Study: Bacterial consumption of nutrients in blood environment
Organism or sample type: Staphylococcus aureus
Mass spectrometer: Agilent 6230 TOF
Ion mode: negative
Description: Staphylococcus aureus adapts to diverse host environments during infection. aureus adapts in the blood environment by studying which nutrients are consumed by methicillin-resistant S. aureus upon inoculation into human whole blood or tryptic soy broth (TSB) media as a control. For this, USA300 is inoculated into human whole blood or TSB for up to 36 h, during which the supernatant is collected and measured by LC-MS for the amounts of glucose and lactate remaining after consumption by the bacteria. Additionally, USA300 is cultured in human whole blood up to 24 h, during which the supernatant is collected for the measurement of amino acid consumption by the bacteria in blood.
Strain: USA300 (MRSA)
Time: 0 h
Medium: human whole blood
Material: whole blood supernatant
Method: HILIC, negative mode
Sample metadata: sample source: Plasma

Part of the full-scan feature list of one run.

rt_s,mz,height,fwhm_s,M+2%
10,204.973,1.2e4,24,-
11,254.134,6.2e3,8,-
12,211.938,2.2e4,6,-
12,427.087,6.8e3,8,-
12,700.482,6.6e3,34,-
13,400.941,9.5e3,8,-
14,249.957,1.5e4,6,-
15,295.128,8.4e3,14,-
17,133.921,2.3e4,9,-
17,175.042,9.0e3,8,-
17,323.163,8.5e3,21,-
18,238.891,9.0e3,11,-
19,1037.994,9.3e3,12,-
19,201.034,7.0e3,10,-
20,251.083,6.6e3,14,-
22,207.013,1.5e4,34,-
22,162.965,8.4e3,11,-
24,215.023,7.8e3,7,-
24,412.143,6.9e3,17,-
24,236.960,6.9e3,8,-
25,283.134,8.1e3,23,-
27,196.928,6.7e3,26,-
27,217.043,6.2e3,8,-
29,264.939,1.2e4,19,-
30,286.927,6.3e3,6,-
32,249.960,1.8e4,33,-
32,323.159,9.5e3,19,-
34,133.936,2.4e4,18,-
34,295.125,8.0e3,12,-
35,84.004,6.4e3,13,-
37,385.127,9.9e3,16,-
37,192.035,8.4e3,25,-
37,251.079,7.2e3,16,-
37,427.089,6.2e3,10,-
38,133.946,2.1e4,12,-
38,288.925,6.5e3,18,-
40,133.921,2.3e4,12,-
43,723.532,3.0e4,14,19
43,751.564,1.2e4,13,-
43,403.943,1.1e4,15,-
44,887.490,3.8e4,14,28
44,218.996,2.6e4,13,-
44,468.055,1.8e4,5,-
44,240.983,1.3e4,13,-
44,535.179,1.3e4,13,-
44,454.963,1.2e4,7,-
44,470.051,1.2e4,7,-
44,536.168,1.0e4,12,-
44,248.039,7.6e3,18,-
45,215.003,3.9e4,11,-
45,382.987,3.9e4,12,-
45,455.053,3.5e4,7,-
45,190.991,3.0e4,11,-
45,438.041,2.9e4,8,-
45,492.151,2.9e4,13,-
45,201.018,2.7e4,12,-
45,266.887,2.2e4,12,-
45,286.933,1.8e4,6,-
45,606.999,1.8e4,11,-
45,1124.003,1.5e4,12,-
45,649.343,1.4e4,13,-
45,344.977,1.4e4,14,-
45,812.041,1.2e4,9,-
45,562.211,1.2e4,12,-
45,224.938,1.1e4,7,-
45,413.989,9.6e3,4,-
45,534.174,9.3e3,11,-
45,516.170,9.3e3,12,-
45,226.016,9.1e3,8,-
45,816.997,8.8e3,9,-
45,523.150,8.7e3,6,-
45,828.014,7.7e3,9,-
45,532.169,7.6e3,11,-
45,832.971,7.1e3,9,-
45,546.191,7.1e3,5,-
45,549.185,6.3e3,12,-
46,1093.993,4.2e4,15,-
46,254.988,3.6e4,6,-
46,398.992,3.3e4,6,-
46,427.213,2.9e4,13,-
46,79.957,2.8e4,12,-
46,246.047,2.7e4,5,-
46,378.031,2.7e4,12,-
46,373.939,2.5e4,13,-
46,214.002,2.5e4,7,-
46,57.975,2.3e4,6,-
46,264.888,1.8e4,9,-
46,471.241,1.7e4,12,-
46,310.837,1.7e4,12,-
46,247.039,1.5e4,8,-
46,448.106,1.5e4,13,-
46,261.007,1.4e4,14,-
46,414.977,1.2e4,10,-
46,206.993,1.1e4,11,-
46,622.975,1.0e4,11,-
46,312.836,1.0e4,10,-
46,631.994,9.9e3,10,-
46,425.188,9.1e3,6,-
46,453.227,9.1e3,11,-
46,465.001,8.9e3,10,-
